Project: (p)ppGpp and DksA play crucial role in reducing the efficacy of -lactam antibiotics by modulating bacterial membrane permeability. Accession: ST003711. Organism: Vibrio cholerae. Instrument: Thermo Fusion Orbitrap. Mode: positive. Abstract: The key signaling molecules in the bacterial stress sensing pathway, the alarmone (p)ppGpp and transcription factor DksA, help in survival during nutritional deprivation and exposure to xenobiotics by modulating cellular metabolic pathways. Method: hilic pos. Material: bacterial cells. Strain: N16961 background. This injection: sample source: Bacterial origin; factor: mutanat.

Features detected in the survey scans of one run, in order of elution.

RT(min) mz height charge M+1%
3.89 190.0127 1.6e6 1 6
3.89 341.0620 1.6e5 1 10
3.89 174.0387 1.4e5 1 7
3.89 303.1061 1.0e5 1 10
3.98 306.0599 1.3e5 1 12
3.98 268.1041 1.0e5 1 12
4.13 139.0504 5.4e5 1 7
4.16 112.8959 2.8e5 - -
4.19 114.8928 9.7e4 - -
4.22 233.1748 2.3e5 1 15
4.25 244.0929 3.2e5 1 9
4.25 432.2382 2.8e5 1 26
4.25 112.0507 2.5e5 1 4
4.25 473.2647 2.1e5 1 24
4.25 453.1675 1.7e5 1 25
4.25 415.2116 1.4e5 1 24
4.28 150.1127 6.8e5 1 8
4.28 282.0487 1.4e5 1 10
4.54 356.1201 1.8e5 1 14
4.57 166.0863 1.8e6 1 10
4.57 120.0810 4.6e5 1 9
4.57 394.0761 1.5e5 1 16
4.60 260.0532 3.1e5 1 10
4.60 244.0792 9.3e4 1 9
4.63 204.0867 9.0e4 1 11
4.69 132.1020 2.0e6 1 7
4.69 86.0966 3.8e5 1 5
4.69 205.0972 1.5e5 1 14
4.69 175.0017 9.2e4 - -
4.75 162.0761 8.5e4 - -
4.81 643.1023 9.4e4 1 23
4.84 567.1908 9.1e5 1 20
4.84 605.1466 7.0e5 1 21
4.84 306.0809 2.5e5 1 11
4.84 589.1727 1.0e5 1 23
4.84 679.0791 9.9e4 1 21
4.87 284.0991 8.4e6 1 11
4.87 322.0551 2.8e6 1 11
4.87 152.0568 2.3e6 1 6
4.87 342.1521 1.5e5 1 13
4.87 285.0961 1.4e5 1 9
4.93 244.1115 2.7e5 1 12
4.96 360.0107 9.5e4 - -
4.99 395.9875 1.0e5 1 14
5.19 143.1180 2.6e5 1 6
5.19 229.1547 1.5e5 1 13
5.19 241.2036 1.0e5 2 39
5.19 156.0422 8.8e4 - -
5.22 118.0865 7.6e5 1 6
5.22 176.1394 9.3e4 1 9
5.25 150.0585 8.8e5 1 6
5.25 133.0319 1.6e5 1 6
5.25 102.0373 8.7e4 - -
5.28 158.1541 1.4e6 1 11
5.28 247.0579 1.4e6 1 7
5.28 285.0137 4.4e5 1 6
5.28 322.9695 2.8e5 1 6
5.28 148.0427 1.5e5 - -
5.28 306.9956 1.1e5 - -
5.28 396.9022 9.3e4 - -
5.28 269.0397 8.7e4 - -
5.28 569.0203 8.2e4 - -
5.37 137.0459 3.3e5 - -
5.37 307.0439 2.7e5 1 13
5.37 74.0966 1.2e5 - -
5.37 269.0880 8.3e4 - -
5.46 185.1649 1.9e5 1 12
5.46 148.0605 1.6e5 1 6
5.49 118.0864 7.1e5 1 6
5.49 72.0810 1.9e5 1 4
5.52 129.1023 1.6e5 - -
5.55 182.0813 7.2e5 1 10
5.55 215.1390 1.4e5 1 10
5.55 473.2647 1.4e5 1 24
5.55 165.0546 8.6e4 - -
5.61 116.0708 1.2e6 1 6
5.61 247.0579 6.9e5 1 6
5.61 258.1700 2.5e5 1 14
5.61 285.0136 2.2e5 1 7
5.61 322.9695 1.6e5 - -
5.61 70.0653 8.1e4 - -
5.64 159.1128 1.2e5 - -
5.70 140.0020 2.4e5 - -
5.73 181.0285 2.1e5 1 8
5.76 112.8959 2.6e5 - -
5.76 114.8928 9.2e4 - -
5.79 136.9403 3.2e5 - -
5.79 203.2230 1.8e5 1 12
5.79 215.2230 1.1e5 1 12
5.85 141.1135 8.7e4 - -
5.91 259.0925 1.0e5 - -
5.94 161.0921 2.4e5 1 7
5.94 261.1445 1.6e5 1 13
5.94 143.0816 1.0e5 - -
5.94 786.1644 9.8e4 1 28
5.96 768.1224 1.6e5 1 22
5.96 210.9405 1.6e5 - -
5.99 680.1100 3.7e5 - -
5.99 718.0659 1.8e5 - -
5.99 276.1078 1.5e5 - -
6.02 560.0791 2.3e5 1 16
6.02 827.1631 1.8e5 - -
6.02 756.0217 8.3e4 - -
6.05 755.1420 6.3e5 1 27
6.05 90.0551 5.9e5 - -
6.05 608.0889 5.6e5 1 19
6.05 646.0448 4.1e5 1 18
6.05 223.9722 3.7e5 - -
6.05 247.1289 3.0e5 1 10
6.05 194.1023 1.8e5 - -
6.05 684.0005 1.8e5 1 19
6.05 104.1071 1.7e5 - -
6.05 207.9982 1.5e5 - -
6.05 408.9813 1.5e5 - -
6.05 285.0848 1.2e5 - -
6.05 257.1245 1.2e5 - -
6.05 147.5828 1.1e5 - -
6.05 148.5405 1.1e5 - -
6.05 393.0073 1.1e5 - -
6.05 371.0254 1.0e5 - -
6.05 668.0266 8.7e4 - -
6.05 625.1153 8.1e4 1 23
6.08 148.0605 7.4e7 1 4
6.08 130.0500 1.2e7 1 6
6.08 102.0551 1.9e6 - -
6.08 84.0446 1.8e6 1 4
6.08 217.1183 3.6e5 1 10
6.08 308.0911 2.8e5 1 10
6.08 149.0575 2.4e5 - -
6.08 186.0163 2.4e5 - -
6.08 346.0470 1.3e5 - -
6.08 131.0339 1.2e5 - -
6.08 187.1077 1.2e5 - -
6.08 251.1853 9.6e4 - -
6.08 457.1119 8.8e4 - -
6.11 175.0714 2.4e6 1 6
6.11 249.1081 3.1e5 1 11
6.11 287.0640 2.9e5 1 8
6.11 714.1155 1.8e5 - -
6.11 284.1340 1.8e5 - -
6.11 231.0975 1.7e5 - -
6.11 295.1136 1.5e5 - -
6.11 180.0866 1.4e5 - -
6.11 148.0394 1.4e5 - -
6.11 148.0824 1.3e5 - -
6.11 243.1088 1.2e5 - -
6.11 291.1550 1.2e5 - -
6.11 194.1176 1.2e5 1 15
6.11 148.0772 9.8e4 - -
6.11 253.1295 9.4e4 1 13
6.11 300.0593 8.2e4 - -
6.14 381.0794 1.3e6 1 14
6.14 162.0761 5.2e5 - -
6.14 120.0656 3.7e5 - -
6.14 273.0483 2.8e5 - -
6.14 130.0863 1.7e5 - -
6.14 808.3570 1.4e5 - -
6.14 471.3541 1.3e5 - -
6.14 584.0892 1.2e5 - -
6.17 348.0704 5.8e5 1 10
6.17 235.0925 4.4e5 - -
6.17 217.0819 3.0e5 - -
6.17 358.2700 1.4e5 1 21
6.17 136.0618 1.2e5 - -
6.17 247.0938 9.7e4 1 14
6.20 277.1031 2.6e5 - -
6.20 173.0921 1.6e5 - -
6.20 245.1860 1.4e5 - -
6.20 173.0210 1.3e5 - -
6.20 325.0432 1.3e5 1 11
6.20 146.0925 1.3e5 - -
6.20 285.1194 1.1e5 - -
6.20 182.0924 9.7e4 - -
6.20 315.0589 8.7e4 - -
6.23 245.1133 7.0e5 1 10
6.23 204.0867 5.0e5 1 8
6.23 203.1027 4.9e5 1 8
6.23 275.1351 3.5e5 1 11
6.23 166.0533 3.4e5 1 5
6.23 340.0195 2.1e5 1 9
6.23 186.0761 1.0e5 - -
6.23 217.1296 8.8e4 - -
6.26 247.1290 1.8e6 1 11
6.26 233.1132 1.7e5 - -
6.26 87.0442 1.4e5 - -
6.26 150.1125 1.1e5 - -
6.26 292.1139 9.9e4 - -
6.26 185.0323 8.2e4 - -
6.29 147.0765 4.5e6 1 5
6.29 104.0708 6.6e5 1 5
6.29 109.0285 2.5e5 1 6
6.32 273.0370 2.0e5 1 6
6.32 324.0592 2.0e5 1 8
6.32 364.0653 1.4e5 1 9
6.32 237.0159 1.0e5 - -
6.32 219.0053 1.0e5 - -
6.32 329.0035 9.7e4 - -
6.32 470.3701 8.5e4 1 36
6.35 189.1234 7.6e6 1 9
6.35 122.0814 1.4e6 1 5
6.35 298.9930 8.2e5 1 7
6.35 133.0609 3.5e5 1 4
6.35 360.1501 2.3e5 1 15
6.35 283.0190 1.8e5 1 8
6.35 603.1534 1.2e5 1 29
6.35 503.0562 1.0e5 1 15
6.35 393.0905 9.4e4 - -
6.35 129.1023 8.9e4 - -
6.35 175.1078 8.8e4 - -
6.38 216.0633 3.5e6 1 5
6.38 261.0372 1.7e6 1 7
6.38 243.0266 1.3e6 1 8
6.38 278.0637 1.1e6 1 7
6.38 225.0160 8.2e5 1 6
6.38 521.0668 7.8e5 1 15
6.38 476.0929 6.0e5 1 14
6.38 198.0526 4.3e5 - -
6.38 127.0391 3.8e5 1 6
6.38 254.0191 3.7e5 1 5
6.38 98.9843 2.8e5 - -
6.38 559.0227 2.7e5 1 13
6.38 207.0053 2.4e5 1 6
6.38 514.0488 2.4e5 1 11
6.38 431.1191 1.8e5 - -
6.38 613.1593 1.4e5 1 26
6.38 293.0980 1.3e5 - -
6.38 781.0965 8.4e4 - -
6.41 176.1030 2.1e5 - -
6.41 357.2861 1.5e5 1 23
6.41 159.0765 8.7e4 - -
6.44 462.2195 5.0e5 1 21
6.44 156.0769 4.2e5 1 7
6.44 291.1299 2.3e5 1 11
6.44 596.9786 1.2e5 - -
6.47 391.1824 1.9e5 1 18
6.47 336.9488 1.6e5 1 7
6.47 434.9257 1.3e5 1 6
6.47 500.1754 9.6e4 1 20
6.47 266.1057 9.5e4 1 10
6.50 427.0953 8.7e4 - -
6.56 216.1708 4.5e5 1 11
6.56 174.8960 2.2e5 - -
6.56 244.2020 1.3e5 1 14
6.56 310.8287 1.1e5 - -
6.64 186.1601 8.5e4 1 14
6.67 203.2230 8.3e4 1 13
6.70 131.1180 2.6e6 1 0
6.70 522.2032 1.5e6 1 21
6.70 114.0915 8.6e5 1 7
6.70 543.1323 6.4e5 1 20
6.70 106.0864 4.7e5 1 5
6.70 132.1213 1.8e5 - -
6.70 487.1658 1.8e5 1 21
6.70 527.1583 1.7e5 1 19
6.70 325.1130 1.6e5 1 12
6.70 505.1764 1.1e5 1 24
6.70 679.0652 1.1e5 1 20
6.73 168.1496 1.2e5 1 10
6.76 100.0758 8.1e4 - -
6.79 117.1023 1.2e5 - -
6.82 212.8518 1.1e5 - -
6.91 684.2558 6.5e5 1 27
6.91 261.2425 5.3e5 - -
6.91 705.1850 3.2e5 1 28
6.91 191.1026 1.8e5 1 9
6.91 667.2292 1.8e5 1 29
6.91 689.2111 9.3e4 1 23
6.94 193.1434 1.0e5 - -
6.94 128.0707 9.2e4 - -
7.06 314.7875 1.9e5 - -
7.06 232.8418 1.3e5 - -
7.06 376.7879 9.6e4 - -
7.06 276.8316 8.0e4 - -
7.12 136.9403 1.3e7 1 2
7.12 234.9173 1.3e7 1 4
7.12 332.8944 9.6e6 1 6
7.12 176.8754 4.5e6 1 1
7.12 430.8714 2.3e6 1 9
7.12 290.8837 1.6e6 1 4
7.12 318.8786 1.3e6 1 5
7.12 528.8482 1.2e6 - -
7.12 372.8294 1.1e6 1 5
7.12 94.9298 1.1e6 - -
7.12 220.9016 6.4e5 1 4
7.12 626.8252 6.0e5 - -
7.12 470.8063 5.8e5 1 8
7.12 530.8459 5.1e5 - -
7.12 122.9246 4.2e5 - -
7.12 628.8046 3.4e5 - -
7.12 666.7603 3.2e5 - -
7.12 336.8905 3.1e5 1 7
7.12 416.8556 3.0e5 - -
7.12 330.8188 2.9e5 - -
7.12 628.8234 2.8e5 - -
7.12 112.8958 2.7e5 - -
7.12 530.8280 2.4e5 - -
7.12 514.8326 2.3e5 - -
7.12 568.7834 2.2e5 - -
7.12 238.9134 2.1e5 - -
7.12 274.8523 2.0e5 - -
7.12 486.8376 2.0e5 - -
7.12 192.9066 1.9e5 - -
7.12 630.7839 1.8e5 - -
7.12 668.7397 1.8e5 - -
7.12 308.8498 1.7e5 - -
7.12 96.9279 1.7e5 - -
7.12 472.7856 1.7e5 - -
7.12 668.7585 1.7e5 - -
7.12 630.8027 1.7e5 - -
7.12 334.8736 1.6e5 - -
7.12 374.8087 1.5e5 - -
7.12 612.8095 1.5e5 - -
7.12 766.7163 1.4e5 - -
7.12 276.8680 1.3e5 - -
7.12 570.7816 1.1e5 - -
7.12 532.8069 1.1e5 - -
7.12 670.7378 1.1e5 - -
7.12 532.8252 1.0e5 - -
7.12 434.8673 1.0e5 - -
7.12 584.8148 1.0e5 - -
7.12 632.7631 1.0e5 - -
7.12 114.8928 9.7e4 - -
7.12 516.8305 9.7e4 - -
7.12 358.8137 9.6e4 - -
7.12 418.8536 9.5e4 - -
7.12 310.8473 9.2e4 - -
7.12 670.7190 9.1e4 - -
7.12 428.7958 8.7e4 - -
7.12 632.7819 8.5e4 - -
7.12 474.7835 8.3e4 - -
7.12 768.7150 8.0e4 - -
7.15 313.2140 2.4e5 1 18
7.15 299.1983 1.4e5 1 17
7.15 614.8080 8.3e4 - -
7.15 570.7626 8.1e4 - -
7.17 414.8974 2.1e5 1 10
7.17 356.8555 9.2e4 - -
7.17 302.9046 8.6e4 - -
7.20 218.9433 2.1e6 1 4
7.20 160.9015 1.2e6 - -
7.20 300.9465 1.0e6 - -
7.20 316.9204 8.1e5 1 6
7.20 274.9098 2.5e5 - -
7.20 78.9558 2.0e5 - -
7.20 204.9276 8.2e4 - -
7.23 202.9694 1.7e6 - -
7.23 144.9276 1.1e6 - -
7.23 242.9619 6.7e5 - -
7.23 308.9336 5.8e5 - -
7.23 120.9664 4.0e5 - -
7.23 390.9367 3.8e5 - -
7.23 270.9567 3.3e5 - -
7.23 286.9705 2.6e5 - -
7.23 266.9231 2.2e5 - -
7.23 204.9674 1.3e5 - -
7.26 168.9460 1.1e5 - -
7.29 128.9536 3.8e6 1 1
7.29 250.9491 7.7e5 - -
7.29 332.9521 4.7e5 - -
7.29 562.9300 4.2e5 1 9
7.29 480.9270 3.7e5 1 6
7.29 398.9239 3.5e5 - -
7.29 496.9583 3.3e5 - -
7.29 540.9481 2.5e5 1 10
7.29 414.9553 2.0e5 - -
7.29 376.9421 1.9e5 - -
7.29 603.9315 1.6e5 - -
7.29 210.9566 1.5e5 - -
7.29 458.9450 1.4e5 - -
7.29 521.9286 1.3e5 - -
7.29 738.9170 1.2e5 - -
7.29 660.9645 1.1e5 - -
7.29 268.9154 9.9e4 - -
7.29 668.8941 9.8e4 - -
7.29 728.9155 8.4e4 - -
7.29 750.8971 8.1e4 - -
7.29 656.9136 8.1e4 - -
7.32 226.9879 3.7e6 1 4
7.32 172.9797 5.6e5 - -
7.32 644.9330 4.8e5 1 11
7.32 726.9361 4.2e5 1 16
7.32 550.9495 3.4e5 - -
7.32 509.9480 3.3e5 - -
7.32 591.9510 3.0e5 1 8
7.32 244.9540 2.9e5 - -
7.32 622.9512 2.6e5 1 16
7.32 90.9768 2.6e5 - -
7.32 578.9614 2.1e5 - -
7.32 890.9424 1.8e5 1 18
7.32 685.9345 1.8e5 - -
7.32 704.9542 1.7e5 - -
7.32 360.9470 1.7e5 - -
7.32 468.9463 1.7e5 - -
7.32 283.2244 1.6e5 1 23
7.32 531.9611 1.5e5 - -
7.32 212.9722 1.5e5 - -
7.32 767.9376 1.4e5 - -
7.32 144.9849 1.4e5 - -
7.32 518.9662 1.3e5 - -
7.32 350.9185 1.1e5 - -
